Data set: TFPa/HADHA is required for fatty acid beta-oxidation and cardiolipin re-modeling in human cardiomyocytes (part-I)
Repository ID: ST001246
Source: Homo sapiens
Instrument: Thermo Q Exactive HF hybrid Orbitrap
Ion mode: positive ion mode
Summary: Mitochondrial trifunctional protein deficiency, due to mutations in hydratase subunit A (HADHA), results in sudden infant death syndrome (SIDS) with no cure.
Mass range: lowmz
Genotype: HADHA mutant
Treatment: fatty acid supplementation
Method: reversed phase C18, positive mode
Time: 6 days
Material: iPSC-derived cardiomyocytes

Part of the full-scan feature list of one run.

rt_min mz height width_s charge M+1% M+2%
5.35 776.5576 8.1e4 3 - - -
5.37 130.1664 9.7e4 3 - - -
5.37 700.5279 5.6e4 3 - - -
5.39 210.3138 1.3e5 12 - - -
5.39 868.5473 1.3e5 4 - - -
5.39 870.0060 5.6e4 3 - - -
5.40 898.4847 1.9e5 5 1 72 86
5.40 811.5459 1.6e5 3 2 90 -
5.40 190.3989 1.5e5 4 - - -
5.40 841.0261 1.1e5 2 - - -
5.40 480.3955 9.7e4 6 - - -
5.40 808.5390 9.4e4 4 - - -
5.40 195.6386 6.7e4 3 - - -
5.40 196.1800 2.0e5 6 - - -
5.40 870.5044 1.5e5 3 1 71 -
5.40 818.6376 1.5e5 4 1 74 -
5.40 804.6222 1.5e5 3 - - -
5.40 908.5130 1.2e5 3 - - -
5.40 438.3485 1.0e5 6 - - -
5.40 813.0475 6.4e4 2 - - -
5.40 448.3498 5.1e4 16 - - -
5.40 956.4409 4.8e4 4 - - -
5.41 205.0805 8.0e4 2 - - -
5.42 196.1590 1.7e5 14 - - -
5.42 465.3768 7.2e4 13 - - -
5.42 172.1526 5.1e4 10 - - -
5.43 579.5346 1.4e5 4 - - -
5.43 214.0673 1.2e5 8 - - -
5.43 163.1292 4.9e4 3 - - -
5.43 768.5761 1.0e5 4 - - -
5.43 237.1710 9.5e4 5 - - -
5.44 297.2901 8.0e4 7 - - -
5.45 122.0964 1.0e5 6 - - -
5.45 795.5125 9.5e4 4 - - -
5.45 159.0267 5.1e4 3 - - -
5.46 366.2504 5.0e4 5 - - -
5.47 836.6160 2.2e5 2 1 58 -
5.47 132.1657 1.3e5 5 - - -
5.47 197.1676 1.1e5 28 - - -
5.47 339.2363 9.5e4 3 - - -
5.47 833.5856 5.1e4 3 - - -
5.48 279.1451 2.3e5 23 - - -
5.48 279.1409 2.1e5 91 - - -
5.48 538.5191 2.0e5 4 - - -
5.48 834.5231 1.8e5 5 - - -
5.48 353.2517 1.4e5 3 - - -
5.48 268.8645 9.4e4 7 - - -
5.48 266.8495 8.9e4 4 - - -
5.48 441.2975 8.6e4 14 - - -
5.48 520.5089 8.6e4 4 - - -
5.48 614.4083 8.4e4 7 - - -
5.48 460.2696 7.9e4 7 - - -
5.48 196.6471 7.6e4 2 - - -
5.48 351.9887 5.0e4 11 - - -
5.48 279.0937 4.8e4 7 - - -
5.49 196.1802 1.8e5 27 - - -
5.49 145.1781 7.9e4 5 - - -
5.49 413.2820 4.8e4 3 - - -
5.49 228.2322 1.0e5 3 - - -
5.49 210.9061 4.7e4 9 - - -
5.50 142.0039 1.9e5 5 - - -
5.50 258.8181 4.7e4 9 - - -
5.51 768.5532 1.8e5 3 1 56 -
5.51 668.6183 1.5e5 3 - - -
5.51 150.0232 5.2e4 11 - - -
5.51 272.1504 5.2e4 7 - - -
5.52 213.2317 2.3e5 3 - - -
5.52 214.9525 2.2e5 5 - - -
5.52 560.5015 1.7e5 5 - - -
5.52 448.3503 5.6e4 6 - - -
5.52 213.1604 4.8e4 13 - - -
5.52 222.8792 4.6e4 14 - - -
5.52 282.1679 4.6e4 10 - - -
5.53 186.1855 8.0e4 15 - - -
5.53 518.4567 5.1e4 2 - - -
5.54 214.1122 2.0e5 4 - - -
5.54 254.8239 1.6e5 4 - - -
5.54 214.1495 1.4e5 3 - - -
5.55 210.3157 1.4e5 5 - - -
5.55 136.0872 4.7e4 4 - - -
5.55 130.1533 1.6e5 10 - - -
5.56 196.8652 1.2e5 5 - - -
5.56 740.5199 1.0e5 3 - - -
5.56 223.8838 7.8e4 21 - - -
5.56 231.1426 6.4e4 4 - - -
5.56 136.0618 5.0e4 9 - - -
5.57 812.6155 1.7e5 5 - - -
5.57 213.1910 1.5e5 16 - - -
5.57 218.1209 1.3e5 5 - - -
5.57 184.1444 1.2e5 7 - - -
5.57 794.6044 8.0e4 4 - - -
5.58 1000.2871 1.8e5 3 1 60 -
5.58 998.2881 1.6e5 4 - - -
5.58 762.5014 8.7e4 4 - - -
5.58 130.1517 7.6e4 3 - - -
5.58 167.1542 7.2e4 4 - - -
5.58 136.0216 4.8e4 10 - - -
5.58 493.4081 2.2e5 35 - - -
5.58 999.2886 1.6e5 3 - - -
5.58 154.0444 1.2e5 3 - - -
5.58 284.9102 7.9e4 4 - - -
5.58 454.2935 5.0e4 4 - - -
5.58 197.1783 4.7e4 8 - - -
5.59 415.2725 1.2e5 4 - - -
5.60 259.1472 2.1e5 2 - - -
5.60 213.2297 1.8e5 5 - - -
5.60 214.1160 1.5e5 1 - - -
5.60 353.2661 9.0e4 4 - - -
5.60 217.0978 4.6e4 4 - - -
5.61 142.9964 1.4e5 6 - - -
5.61 692.4212 1.3e5 8 - - -
5.61 288.9220 1.9e5 10 - - -
5.61 131.1562 1.2e5 6 - - -
5.61 870.4746 8.5e4 4 - - -
5.61 205.0802 5.5e4 3 - - -
5.62 210.3150 1.4e5 10 - - -
5.62 174.1277 4.9e4 10 - - -
5.63 130.1655 1.6e5 1 - - -
5.63 149.0164 1.6e5 3 - - -
5.63 368.2701 1.0e5 4 - - -
5.63 788.5174 8.6e4 5 - - -
5.63 188.0614 5.6e4 48 - - -
5.64 766.5351 1.1e5 6 1 40 -
5.64 210.9061 5.2e4 10 - - -
5.64 201.0584 4.6e4 4 - - -
5.64 214.0706 2.2e5 5 - - -
5.64 149.0303 1.2e5 7 - - -
5.64 172.1333 4.7e4 10 - - -
5.65 214.1120 1.1e5 3 - - -
5.66 454.2928 9.2e4 2 - - -
5.66 268.8644 4.9e4 5 - - -
5.66 391.2994 4.6e4 2 - - -
5.67 149.0164 1.5e5 7 - - -
5.67 278.8935 1.6e5 17 - - -
5.67 192.0736 1.1e5 2 - - -
5.67 796.6194 4.8e4 4 - - -
5.68 190.0500 1.1e5 10 - - -
5.68 346.8807 8.8e4 25 - - -
5.69 430.2439 5.0e4 5 - - -
5.70 164.9300 2.2e5 82 - - -
5.70 516.4162 2.0e5 6 - - -
5.70 774.5999 1.1e5 3 - - -
5.70 721.5932 1.5e5 5 - - -
5.70 616.5328 1.3e5 3 1 34 -
5.70 559.4506 9.4e4 5 - - -
5.71 538.5389 1.9e5 4 - - -
5.71 214.0339 1.4e5 5 - - -
5.71 130.1542 1.4e5 9 - - -
5.71 624.6401 1.4e5 4 - - -
5.71 794.6056 1.0e5 5 - - -
5.71 582.5926 8.5e4 4 - - -
5.72 559.5174 1.7e5 4 1 27 -
5.72 318.1183 1.1e5 7 - - -
5.72 310.2011 4.9e4 2 - - -
5.73 214.1473 1.8e5 10 - - -
5.73 214.1120 1.4e5 3 - - -
5.73 187.1262 1.2e5 6 - - -
5.73 159.0267 7.6e4 6 - - -
5.73 438.3488 5.6e4 4 - - -
5.73 324.2285 5.5e4 2 - - -
5.73 172.1526 5.0e4 4 - - -
5.73 770.6057 1.8e5 2 - - -
5.73 726.5429 1.7e5 4 1 48 -
5.73 279.1452 1.7e5 5 - - -
5.73 774.5400 1.3e5 3 1 29 -
5.73 796.5225 1.2e5 5 1 29 -
5.73 625.6430 5.4e4 4 - - -
5.74 748.6113 1.1e5 2 - - -
5.74 553.3684 1.1e5 7 - - -
5.74 342.8690 1.0e5 15 - - -
5.74 814.6228 9.6e4 5 - - -
5.74 178.1228 9.1e4 3 - - -
5.74 279.0938 7.6e4 11 - - -
5.74 448.3498 6.2e4 5 - - -
5.76 142.9387 9.2e4 4 - - -
5.76 372.7382 5.9e4 7 - - -
5.76 336.8516 5.3e4 10 - - -
5.76 391.2992 5.0e4 8 - - -
5.76 264.8526 4.7e4 7 - - -
5.76 218.1207 1.1e5 4 - - -
5.77 146.1540 5.3e4 25 - - -
5.78 214.1171 9.5e4 2 - - -
5.78 128.9535 9.0e4 5 - - -
5.79 864.5709 5.1e4 5 - - -
5.79 130.1533 1.9e5 17 - - -
5.79 842.5899 1.1e5 5 - - -
5.79 614.4084 8.3e4 7 - - -
5.79 266.8495 8.3e4 5 - - -
5.79 136.0618 5.1e4 13 - - -
5.79 362.0177 4.9e4 20 - - -
5.80 252.0456 1.6e5 6 - - -
5.81 308.2074 9.9e4 6 - - -
5.81 796.6206 9.2e4 3 - - -
5.81 790.5590 5.2e4 6 - - -
5.82 552.5350 1.6e5 4 - - -
5.82 161.1171 4.7e4 15 - - -
5.83 722.5300 1.2e5 3 - - -
5.83 792.6045 1.0e5 4 - - -
5.83 243.9416 9.3e4 18 - - -
5.83 194.1488 5.1e4 6 - - -
